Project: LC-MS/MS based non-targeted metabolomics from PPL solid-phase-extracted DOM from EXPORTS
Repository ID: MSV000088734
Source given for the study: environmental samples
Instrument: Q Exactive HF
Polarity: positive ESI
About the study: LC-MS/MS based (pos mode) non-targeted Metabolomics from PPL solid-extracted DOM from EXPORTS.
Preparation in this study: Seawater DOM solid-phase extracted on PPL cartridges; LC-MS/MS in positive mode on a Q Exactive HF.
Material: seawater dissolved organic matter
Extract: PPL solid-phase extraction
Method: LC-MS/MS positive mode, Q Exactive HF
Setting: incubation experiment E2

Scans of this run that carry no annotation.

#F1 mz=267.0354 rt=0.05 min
MZ        abundance
-------------------
59.032    0.02
61.011    0.02
73.047    1.00
75.027    0.02
91.058    0.92
114.074   0.05
192.983   0.02
210.990   0.03
211.027   0.06
223.028   0.02
225.043   0.06
227.022   0.11
229.001   0.37
240.947   0.03
247.013   0.06
248.989   0.05
250.971   0.02
251.004   0.09
252.983   0.25
254.963   0.02
265.020   0.24
267.035   0.23

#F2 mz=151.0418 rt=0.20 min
MZ        abundance
-------------------
67.055    0.31
69.058    0.78
73.047    0.38
75.027    0.31
81.071    0.48
82.053    0.58
91.058    0.48
93.054    0.43
95.086    0.71
100.936   0.81
109.064   0.29
109.101   0.59
110.080   0.51
123.080   0.74
151.042   1.00

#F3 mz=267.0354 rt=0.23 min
MZ        abundance
-------------------
59.032    0.02
61.011    0.02
73.047    1.00
75.027    0.03
91.058    0.89
114.074   0.05
192.983   0.02
209.012   0.02
210.990   0.02
211.027   0.06
223.027   0.02
225.043   0.07
227.022   0.10
229.001   0.35
240.947   0.03
247.012   0.05
248.988   0.04
250.970   0.03
251.005   0.08
252.983   0.24
265.020   0.22
267.035   0.19

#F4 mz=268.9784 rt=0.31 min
MZ        abundance
-------------------
60.040    0.03
77.018    0.03
225.174   0.04
268.978   1.00

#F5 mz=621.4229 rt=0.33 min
MZ        abundance
-------------------
55.993    0.01
74.097    1.00
147.186   0.10
163.138   0.02
172.094   0.01
183.162   0.54
185.159   0.10
303.320   0.03
483.206   0.01

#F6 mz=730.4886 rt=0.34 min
MZ        abundance
-------------------
74.097    1.00
147.185   0.14
183.162   0.84
185.159   0.18
216.928   0.07
216.955   0.07
292.228   0.04
294.224   0.02
303.329   0.04
403.291   0.03
510.319   0.02

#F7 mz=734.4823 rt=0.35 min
MZ        abundance
-------------------
74.097    1.00
133.018   0.05
147.186   0.17
183.162   0.55
185.159   0.49
221.903   0.12
494.738   0.05
681.974   0.06

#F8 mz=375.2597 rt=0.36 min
MZ        abundance
-------------------
69.884    0.06
74.097    1.00
183.165   0.07
216.825   0.46
303.318   0.16
331.278   0.07

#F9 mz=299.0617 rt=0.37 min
MZ        abundance
-------------------
59.094    0.05
61.105    0.07
70.904    0.06
109.776   0.06
122.266   0.07
127.434   0.06
129.434   0.07
130.218   0.06
222.644   0.14
237.525   0.06
283.030   0.19
299.062   1.00

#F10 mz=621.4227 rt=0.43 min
MZ        abundance
-------------------
57.071    0.01
58.922    0.01
62.927    0.01
74.097    1.00
147.186   0.07
183.162   0.48
185.159   0.14
216.935   0.08
216.960   0.03
303.323   0.02
309.904   0.01

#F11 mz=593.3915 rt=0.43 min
MZ        abundance
-------------------
74.097    1.00
141.834   0.03
147.185   0.12
183.162   0.56
185.160   0.16
256.902   0.03
448.690   0.03

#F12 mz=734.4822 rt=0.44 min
MZ        abundance
-------------------
51.067    0.04
74.097    1.00
75.100    0.04
142.999   0.04
147.186   0.17
183.162   0.57
184.166   0.05
185.159   0.55
291.141   0.04
303.312   0.06
303.344   0.05
